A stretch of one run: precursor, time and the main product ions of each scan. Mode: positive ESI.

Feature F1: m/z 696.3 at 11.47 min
159.0|22
184.9|20
199.1|21
219.1|43
227.0|41
262.3|26
299.2|25
311.3|26
325.1|22
362.9|64
371.3|40
420.9|30
427.3|21
557.9|21
649.4|22
651.5|55
659.4|22
675.1|21
679.1|25
692.7|24
693.5|29
694.5|31
694.6|32
696.0|52
696.2|100
696.4|21
696.5|88
696.6|40

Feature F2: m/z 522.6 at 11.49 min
115.1|2
127.1|2
184.9|1
194.9|2
203.3|2
216.9|1
246.2|1
249.0|1
252.9|1
270.3|5
271.3|2
284.3|2
295.2|2
313.3|2
318.9|1
320.0|2
334.7|1
374.2|1
381.2|1
385.2|2
388.8|2
453.2|2
486.2|1
488.3|1
509.4|2
520.6|15
520.8|2
522.6|100

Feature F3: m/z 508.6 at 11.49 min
159.0|5
161.1|5
227.0|7
253.3|7
256.3|8
270.3|9
272.3|6
294.9|9
297.3|7
300.0|5
306.9|5
344.5|6
371.2|9
389.9|7
439.1|10
439.2|6
441.2|6
441.3|5
453.8|5
469.3|6
478.5|5
493.7|8
505.1|6
505.3|6
505.4|5
508.3|5
508.6|100
508.6|7

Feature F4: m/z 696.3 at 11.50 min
139.1|31
159.0|36
219.1|57
227.0|84
280.3|62
299.2|45
311.3|100
362.9|37
363.9|34
420.9|37
438.2|31
524.5|33
623.7|32
658.5|31
658.9|32
660.2|41
670.2|43
677.3|38
692.8|43
693.1|36
693.5|38
693.8|33
694.5|46
694.6|47
696.0|53
696.2|96
696.4|81
696.6|42

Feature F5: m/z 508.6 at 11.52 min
121.0|4
125.4|3
243.1|4
256.3|3
257.3|4
259.3|4
282.4|3
299.4|4
351.5|3
371.2|9
376.0|4
437.2|4
438.2|3
440.1|5
464.5|4
467.8|4
469.3|4
471.4|4
473.3|3
487.8|3
494.5|3
505.4|3
505.8|5
506.4|3
506.6|4
508.3|4
508.6|100
508.8|3

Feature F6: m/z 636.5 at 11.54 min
159.0|52
201.0|11
226.8|10
227.0|100
228.0|11
260.3|10
296.9|11
362.9|74
423.1|13
430.9|77
482.5|23
483.5|12
494.3|19
494.8|12
498.9|50
506.3|11
511.4|13
534.3|11
633.4|18
633.9|12
634.4|14
634.5|12
634.5|15
634.7|16
634.9|15
636.4|59
636.6|15
636.7|13

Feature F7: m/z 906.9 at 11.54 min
159.0|14
227.0|100
283.3|9
294.9|17
301.2|9
325.1|9
362.9|28
430.9|24
467.0|10
537.2|16
538.3|21
553.2|9
558.3|9
565.2|12
566.2|10
576.3|9
607.2|15
626.3|12
634.9|27
702.9|22
770.8|15
839.5|22
842.6|9
857.6|9
885.6|9
903.6|11
904.6|29
904.7|10

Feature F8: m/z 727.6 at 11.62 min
177.1|10
227.0|16
301.2|10
355.7|9
357.2|9
386.9|9
391.8|13
431.9|11
526.3|11
570.2|9
582.9|9
660.8|9
685.4|72
686.4|41
687.4|15
696.0|10
696.5|10
706.8|11
707.2|11
723.2|11
724.5|13
725.0|11
725.5|17
725.5|17
725.6|11
725.8|10
727.5|100
727.7|12

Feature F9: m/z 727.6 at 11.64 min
116.1|3
227.0|11
261.8|3
273.7|3
320.9|5
324.2|3
352.9|3
362.9|3
577.4|3
577.9|3
578.4|3
635.4|3
664.4|3
685.4|100
686.4|57
687.4|10
688.4|7
696.5|4
700.0|3
704.4|3
711.5|4
724.5|4
725.0|7
725.3|3
725.5|6
725.8|3
727.5|27
727.8|4

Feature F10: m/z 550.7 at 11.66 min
78.5|5
108.0|6
171.1|6
254.3|5
270.3|5
273.0|6
298.3|8
354.8|5
362.9|4
391.8|4
430.9|5
439.0|5
468.8|5
472.9|4
483.2|4
485.4|9
506.5|5
513.4|4
547.3|4
547.8|5
548.6|5
548.6|8
549.1|6
550.4|4
550.6|100

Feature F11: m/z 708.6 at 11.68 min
201.1|3
227.0|5
362.9|5
371.2|3
383.1|5
384.1|4
439.2|21
439.8|3
440.2|8
495.3|56
496.3|16
551.3|28
552.3|12
553.3|3
607.4|11
608.4|4
609.4|3
663.5|62
664.5|29
665.5|7
666.5|4
669.4|3
696.4|5
705.4|3
705.5|4
706.1|4
706.6|4
708.5|100

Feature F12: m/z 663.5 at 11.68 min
159.0|19
160.0|11
221.1|12
235.1|9
249.1|10
264.2|10
279.0|9
306.1|10
317.2|11
347.2|10
362.9|46
363.2|10
383.1|18
384.2|14
414.3|10
430.9|11
439.2|61
461.4|11
495.3|100
496.3|30
497.3|13
551.3|34
574.4|10
607.4|37
607.5|10
608.4|27
661.5|26
663.5|96

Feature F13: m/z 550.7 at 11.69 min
159.0|4
226.9|4
228.2|4
282.3|6
298.3|5
298.4|7
299.3|5
331.1|4
347.9|4
409.2|4
417.8|5
438.3|5
477.4|4
481.2|4
481.3|4
503.2|4
518.8|4
531.4|4
547.3|4
548.4|4
548.6|10
548.8|4
550.4|4
550.6|100
550.8|5

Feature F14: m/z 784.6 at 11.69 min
108.0|7
118.1|8
118.1|7
122.1|100
123.0|8
123.1|28
124.1|18
159.0|11
216.1|7
320.9|7
362.9|7
512.9|8
515.9|10
541.0|8
567.0|8
651.9|8
663.5|10
685.4|42
686.4|27
687.4|16
702.9|13
718.6|10
721.5|10
721.8|10
769.5|8
769.8|7
781.6|7
782.0|7

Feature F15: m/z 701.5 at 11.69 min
71.7|11
153.2|11
159.0|31
226.5|11
226.9|100
228.0|26
295.2|11
357.3|11
362.9|61
364.9|11
418.4|11
430.9|73
431.9|13
432.8|12
495.3|16
498.9|39
560.4|14
566.9|35
635.9|11
681.5|12
685.2|22
698.5|41
698.6|16
698.7|13
699.0|55
699.5|28
699.6|15
701.4|61

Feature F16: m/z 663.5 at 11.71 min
159.0|17
184.9|9
226.9|17
227.1|5
242.3|6
327.1|6
338.3|5
383.1|40
384.1|7
391.1|6
410.7|5
430.9|6
439.2|70
440.2|31
456.9|9
460.2|5
495.3|90
496.3|34
497.3|13
551.3|22
552.3|13
607.4|31
608.4|23
608.4|7
613.4|6
648.6|7
661.5|7
663.5|100

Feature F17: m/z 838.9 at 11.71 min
65.7|8
106.9|8
153.4|9
158.1|9
173.1|28
175.1|13
178.1|8
227.0|100
284.2|9
352.9|9
362.9|16
363.9|8
368.8|9
430.9|34
498.9|16
566.9|50
579.5|8
583.3|15
634.9|29
702.9|28
703.6|9
703.9|9
758.0|8
769.5|9
834.6|13
838.6|11
838.7|11
838.9|8

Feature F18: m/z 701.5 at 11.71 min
159.0|29
227.0|40
272.7|5
274.2|6
344.2|6
362.9|21
430.9|56
431.9|7
432.9|6
452.5|5
495.3|6
498.9|21
499.0|6
535.0|5
663.4|8
665.9|6
669.5|6
684.9|6
685.4|7
686.4|5
691.1|5
698.5|13
698.9|7
699.0|17
699.5|14
699.6|6
701.4|100
701.5|7

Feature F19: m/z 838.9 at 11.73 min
80.6|6
159.0|9
173.1|17
174.1|17
175.1|15
176.1|6
177.1|13
179.1|6
227.0|100
233.1|6
241.4|8
283.3|6
294.9|11
362.9|18
366.9|7
430.9|14
510.3|11
546.8|6
566.9|18
634.9|10
685.4|10
702.9|20
706.6|8
813.4|7
820.3|7
835.1|11
836.6|8
838.7|10

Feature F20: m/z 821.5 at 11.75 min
148.1|6
157.1|8
157.1|9
159.0|10
161.1|23
227.0|12
310.3|6
314.9|6
362.9|6
404.6|7
470.0|6
488.8|9
515.9|7
685.4|100
686.4|88
687.5|8
696.7|6
719.5|6
726.4|8
729.8|6
783.4|6
783.5|6
783.8|10
784.0|7
818.6|8
819.1|7
819.5|6
821.6|8

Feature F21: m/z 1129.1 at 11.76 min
109.8|4
203.1|5
218.9|5
226.9|4
227.0|5
228.0|4
270.3|4
291.4|4
295.0|4
339.1|4
363.9|5
369.2|5
391.2|4
420.9|4
441.3|6
465.3|4
466.5|100
467.4|4
467.5|45
468.5|17
488.7|4
515.9|5
714.6|5
718.8|5
804.9|4
855.8|4
1126.6|4
1129.0|13

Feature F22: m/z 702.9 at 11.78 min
96.9|10
159.0|64
180.1|9
226.9|73
228.0|13
362.9|46
430.9|100
439.2|16
495.3|21
498.9|12
525.8|9
551.3|20
566.9|12
567.9|13
607.4|11
663.4|38
670.0|11
678.1|11
684.9|11
686.0|11
686.2|10
699.0|15
699.5|24
700.0|10
700.5|11
701.2|9
701.3|10
701.4|78

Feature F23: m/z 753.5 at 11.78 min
159.0|13
227.0|17
235.1|9
362.9|7
372.1|9
379.2|8
402.6|8
436.6|8
497.8|10
509.3|9
534.3|9
566.9|8
598.9|8
647.4|8
685.4|100
686.4|57
686.5|15
687.4|14
703.5|16
709.4|22
710.4|26
711.4|23
750.4|9
750.5|10
751.8|8
753.4|21
753.5|10
753.5|8

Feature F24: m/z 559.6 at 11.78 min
174.3|6
218.9|5
221.1|7
227.0|9
320.9|5
326.9|6
352.9|5
354.9|12
354.9|6
362.9|6
377.2|8
447.4|6
488.3|7
556.5|5
557.3|7
557.4|6
559.4|18
559.5|100

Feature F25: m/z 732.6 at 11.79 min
227.0|60
246.4|9
252.9|11
294.9|11
362.9|12
466.6|12
474.9|11
475.3|11
498.9|13
566.9|23
593.5|10
663.4|11
686.4|25
687.4|100
688.4|39
689.4|21
691.4|12
699.5|13
727.9|11
728.0|10
728.5|13
728.5|25
729.0|18
729.5|12
729.6|11
730.3|10
730.8|13
732.7|18

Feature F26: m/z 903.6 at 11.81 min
159.0|10
227.0|100
228.0|16
232.3|11
242.2|11
244.2|10
246.1|11
294.9|14
315.9|11
362.9|24
430.9|23
521.3|15
537.2|31
538.3|13
545.7|12
565.2|24
566.9|15
581.3|15
625.3|24
626.3|13
634.9|43
702.9|22
770.9|11
899.7|11
900.6|10
901.1|13
901.5|12
903.6|36

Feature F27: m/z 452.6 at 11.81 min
191.0|8
239.2|8
242.3|7
362.9|8
371.2|10
385.2|9
409.2|7
425.0|8
449.3|9
452.2|8
452.5|100

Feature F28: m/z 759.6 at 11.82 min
227.0|5
261.2|3
434.9|3
473.8|4
491.1|4
535.3|16
647.4|27
648.5|13
649.5|4
721.7|5
722.0|5
723.0|4
727.5|5
728.0|10
744.3|4
746.5|3
747.1|4
747.2|7
747.5|4
748.3|4
748.7|4
756.5|6
756.6|4
757.0|5
757.2|4
757.5|4
758.0|11
759.6|100

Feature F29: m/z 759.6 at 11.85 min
253.1|4
272.5|3
424.2|4
430.9|4
517.3|5
535.3|11
536.3|5
647.5|14
648.4|15
649.4|4
715.8|3
721.5|4
722.0|8
722.2|3
727.5|7
728.0|3
728.0|4
728.5|4
729.0|5
744.5|3
747.7|3
755.8|4
757.0|5
757.5|4
757.6|4
758.0|7
759.2|5
759.6|100

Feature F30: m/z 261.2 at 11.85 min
47.4|6
49.4|8
114.6|11
136.6|7
165.5|8
179.0|6
218.1|7
220.9|8
259.1|5
259.2|10
261.1|100
261.2|7

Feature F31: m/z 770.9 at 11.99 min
159.0|33
224.5|8
227.0|100
263.1|9
310.2|9
330.9|8
362.9|35
374.3|9
430.9|43
498.9|42
499.9|9
566.9|19
567.9|8
611.3|8
634.9|29
635.9|8
670.4|10
711.2|10
722.1|8
722.7|7
738.5|8
757.3|8
758.2|9
759.0|10
769.0|12
770.8|10
770.8|12
770.9|9

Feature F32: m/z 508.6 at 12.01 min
61.4|2
62.6|2
114.1|2
153.2|2
159.0|6
226.9|5
256.3|5
257.3|2
266.1|2
270.3|3
284.3|8
284.3|2
311.6|2
320.8|2
340.4|2
348.9|2
354.4|3
362.9|2
363.2|2
371.2|5
381.2|2
469.3|2
492.5|2
499.0|2
506.6|2
508.5|100
508.6|81
508.6|4

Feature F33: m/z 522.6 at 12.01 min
145.0|3
161.4|2
184.9|2
203.9|3
204.4|3
212.2|2
218.9|2
226.9|2
242.3|3
251.2|2
268.3|2
270.3|4
282.5|3
310.1|3
311.2|2
363.9|2
427.2|2
457.3|2
480.5|3
484.8|2
519.4|2
519.5|2
519.8|3
520.6|8
520.8|4
522.5|2
522.6|100
522.7|2

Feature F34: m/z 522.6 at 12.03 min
53.4|2
160.0|2
227.0|5
268.3|2
270.3|4
270.3|2
277.6|2
282.3|3
340.4|2
388.3|2
388.8|2
388.9|2
436.5|2
441.2|2
455.3|2
456.3|2
465.5|2
466.5|2
485.8|2
488.3|2
489.8|3
493.6|3
504.5|2
509.1|2
519.4|2
519.9|2
520.6|9
522.6|100

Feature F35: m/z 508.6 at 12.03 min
102.1|3
116.1|3
146.2|3
172.2|3
227.0|5
256.3|11
256.3|4
257.3|5
257.3|3
258.3|3
270.3|3
271.0|3
284.3|5
285.2|3
285.3|4
299.3|3
327.3|3
340.4|4
371.2|4
439.2|8
442.3|3
499.4|3
505.3|3
505.5|3
506.3|3
508.3|9
508.5|81
508.6|100

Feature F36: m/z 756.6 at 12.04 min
79.3|23
181.1|21
226.9|36
288.5|27
393.3|24
411.9|20
414.0|24
424.8|23
434.9|22
465.2|20
475.8|21
642.4|22
648.5|27
686.4|43
705.9|20
711.0|21
711.4|29
721.5|27
721.7|20
722.0|23
736.2|20
736.5|23
752.5|20
752.7|22
753.6|24
754.8|23
756.5|100
756.8|21

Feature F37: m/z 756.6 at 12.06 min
187.0|14
216.9|12
226.9|27
257.0|12
344.9|13
430.9|14
458.3|12
464.5|12
468.3|12
580.4|11
599.4|15
625.9|11
645.6|12
647.5|20
652.6|11
685.4|14
688.6|14
711.2|13
711.4|15
711.8|15
721.7|11
722.0|11
735.7|12
736.3|14
753.7|16
753.8|12
754.2|12
756.5|100

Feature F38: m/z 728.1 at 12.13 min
285.2|2
564.9|2
647.5|2
683.1|3
685.4|100
686.4|53
687.4|15
710.7|2
711.5|2
714.6|2
718.2|2
725.7|3
726.5|5
727.9|3
728.0|4

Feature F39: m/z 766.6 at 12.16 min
159.0|21
227.0|100
267.0|9
309.3|9
310.2|12
362.9|14
430.9|42
498.9|21
540.5|10
556.9|12
566.9|15
621.2|9
632.4|11
634.9|36
635.9|10
700.6|12
702.9|32
709.5|9
729.3|9
741.2|10
747.2|24
747.5|10
762.8|11
763.5|12
764.6|12
764.6|11
764.7|9
766.6|12

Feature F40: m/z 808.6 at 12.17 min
56.3|9
103.8|12
146.1|100
147.1|9
196.5|11
227.0|32
250.2|10
297.2|9
301.2|9
328.6|9
362.9|27
430.9|25
431.9|9
432.9|10
537.9|10
546.4|8
558.4|9
605.9|9
673.9|11
726.9|9
745.5|11
773.0|10
794.8|21
795.5|11
804.0|9
805.6|9
808.6|10
808.7|9

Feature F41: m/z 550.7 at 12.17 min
142.4|2
159.0|3
216.9|3
222.7|3
227.0|3
243.9|3
266.0|4
268.3|2
295.0|3
298.3|3
336.3|3
344.9|3
389.4|3
393.4|3
464.5|3
481.2|3
482.8|3
508.5|9
509.5|3
527.0|4
547.4|4
547.5|3
548.2|3
548.6|4
548.6|4
548.9|3
550.6|100
550.7|9

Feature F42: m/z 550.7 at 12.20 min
191.8|3
195.0|3
226.9|3
259.3|3
263.7|4
266.3|3
281.1|3
296.3|3
298.4|3
299.3|3
308.9|3
310.3|3
341.0|3
366.9|3
383.0|3
430.9|4
440.3|4
505.9|3
508.5|6
510.6|3
547.4|3
547.8|3
548.3|6
548.6|3
548.8|4
550.5|3
550.6|3
550.6|100

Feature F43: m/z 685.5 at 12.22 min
115.7|2
227.0|3
236.1|2
251.9|2
264.3|2
272.7|2
307.1|2
313.2|2
317.2|2
321.2|2
378.9|2
430.9|2
447.9|2
477.9|2
535.3|2
566.9|2
619.0|2
625.4|2
633.1|2
668.4|2
682.6|2
683.4|3
683.6|3
684.0|2
685.4|100
685.6|3
685.6|4
685.7|2

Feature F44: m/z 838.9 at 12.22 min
124.4|6
159.0|21
173.1|6
201.1|7
208.9|6
227.0|100
294.9|8
319.2|7
350.3|6
362.9|12
405.3|6
430.9|16
498.9|10
526.4|6
559.4|6
566.9|39
584.3|6
634.9|17
636.4|6
702.9|20
770.9|8
784.0|7
801.7|6
812.1|6
836.1|6
838.6|6
838.6|6
838.8|6

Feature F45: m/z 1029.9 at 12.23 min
216.9|7
227.0|14
228.0|7
252.7|7
294.9|9
295.9|7
315.0|7
346.9|7
362.9|7
364.9|7
367.2|8
378.7|7
395.3|7
430.9|13
466.5|9
566.9|9
702.9|7
725.5|7
784.8|7
857.9|9
860.3|7
987.9|7
988.3|7
1026.0|7
1027.7|8
1027.7|7
1029.7|7
1029.8|100

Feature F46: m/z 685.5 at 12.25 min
126.1|2
151.1|2
171.4|2
206.2|2
226.9|4
233.1|2
256.9|2
271.0|2
329.2|2
357.2|2
389.2|2
398.5|2
406.3|2
474.4|2
489.4|2
554.4|2
583.4|2
637.2|3
661.4|2
661.6|2
668.2|2
674.3|2
683.4|4
685.2|3
685.4|100
685.6|3
685.6|3
685.7|2

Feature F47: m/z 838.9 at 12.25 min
92.2|5
159.0|6
227.0|100
228.8|5
283.2|5
284.1|5
294.9|7
362.9|30
393.2|6
416.3|5
430.9|32
498.9|12
503.8|5
566.9|39
634.9|14
699.0|6
702.9|30
704.9|6
706.6|5
721.7|5
784.0|7
795.5|5
835.1|5
835.6|8
836.1|5
836.6|7
838.7|5
838.9|7

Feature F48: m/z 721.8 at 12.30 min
101.4|7
166.1|9
222.2|7
226.9|24
243.9|7
266.2|7
289.9|7
329.2|7
420.9|7
447.9|14
582.9|7
589.5|10
596.3|10
685.4|100
686.4|17
710.7|8
717.8|7
718.5|8
718.6|7
718.8|36
719.5|15
719.6|9
719.8|18
721.5|11
721.7|9
722.0|8
722.1|10
722.1|9

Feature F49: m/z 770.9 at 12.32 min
76.3|8
159.0|23
200.9|8
207.1|10
227.0|100
228.0|14
268.0|8
294.9|28
362.9|39
369.9|9
379.2|9
430.9|51
431.9|11
468.3|8
498.9|36
499.0|8
566.9|46
633.1|8
634.9|14
700.6|10
745.5|9
758.3|8
758.8|10
764.9|8
768.1|8
768.6|14
770.5|8
770.8|10

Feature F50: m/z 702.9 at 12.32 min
123.6|9
159.0|35
162.1|8
187.1|8
227.0|97
228.0|9
229.0|10
262.2|29
263.2|12
277.2|9
305.2|8
362.9|36
363.9|13
430.9|100
431.9|19
432.9|10
447.3|8
498.9|25
555.4|8
566.9|17
613.4|10
634.9|16
686.0|8
699.5|13
700.6|11
701.4|9
701.4|14
702.6|19

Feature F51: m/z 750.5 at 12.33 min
226.9|16
265.2|9
296.1|8
348.7|9
430.9|8
494.6|14
550.7|8
686.5|10
709.4|100
709.5|11
709.6|8
710.4|46
710.4|9
711.4|51
711.5|9
712.4|27
721.7|9
736.0|15
737.3|8
746.9|14
747.0|22
747.3|11
747.5|18
747.6|10
747.7|24
747.9|21
748.6|12
750.5|16

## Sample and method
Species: Cyanobacteria
MS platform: maXis
Preparation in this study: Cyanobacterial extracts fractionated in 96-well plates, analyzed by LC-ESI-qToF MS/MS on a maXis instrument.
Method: LC-ESI-qToF MS/MS, maXis
Data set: Cyanobacteria
MassIVE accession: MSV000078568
